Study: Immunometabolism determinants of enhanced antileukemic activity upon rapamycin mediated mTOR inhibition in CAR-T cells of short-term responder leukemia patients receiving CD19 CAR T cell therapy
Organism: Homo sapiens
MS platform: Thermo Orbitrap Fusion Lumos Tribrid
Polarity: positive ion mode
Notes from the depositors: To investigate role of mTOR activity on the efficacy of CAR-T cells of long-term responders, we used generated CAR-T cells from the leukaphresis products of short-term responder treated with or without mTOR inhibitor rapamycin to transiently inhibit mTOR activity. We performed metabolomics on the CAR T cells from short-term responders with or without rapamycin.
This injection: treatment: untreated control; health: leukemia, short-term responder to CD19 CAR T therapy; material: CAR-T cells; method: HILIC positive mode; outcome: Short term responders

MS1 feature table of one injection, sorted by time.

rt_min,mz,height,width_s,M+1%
2.15,299.149,2.3e5,8,-
2.15,165.983,2.0e5,112,-
2.15,272.150,2.0e5,69,-
2.15,135.080,1.7e5,11,-
2.15,321.131,1.6e5,7,-
2.15,194.118,1.4e5,25,-
2.15,139.988,1.3e5,17,-
2.15,707.597,1.2e5,9,-
2.15,539.050,1.1e5,6,-
2.16,139.123,8.4e5,12,-
2.16,254.024,1.8e5,31,-
2.16,146.988,1.4e5,4,-
2.17,123.964,6.9e5,20,-
2.17,266.925,3.8e5,17,-
2.17,145.979,3.6e5,9,-
2.17,187.957,1.8e5,16,-
2.17,146.987,1.7e5,26,-
2.18,388.254,3.4e5,8,-
2.19,81.045,7.3e5,27,-
2.19,102.131,4.2e5,24,-
2.19,231.124,1.2e5,52,-
2.20,663.454,1.2e6,349,-
2.20,700.572,6.0e5,6,36
2.20,682.561,3.9e5,4,33
2.20,520.509,3.7e5,6,37
2.20,397.963,1.9e5,17,-
2.20,310.919,1.4e5,100,-
2.20,216.160,1.3e5,8,-
2.20,193.122,1.2e5,30,-
2.23,288.290,7.9e5,8,21
2.24,432.280,2.8e5,8,-
2.25,139.123,8.4e5,7,-
2.25,198.149,3.1e5,16,-
2.25,512.415,1.3e5,5,-
2.27,121.966,1.1e6,4,-
2.28,168.983,2.3e5,188,-
2.30,121.966,1.2e6,3,-
2.30,102.131,4.2e5,13,-
2.31,139.123,7.8e5,4,15
2.32,121.084,2.3e5,18,-
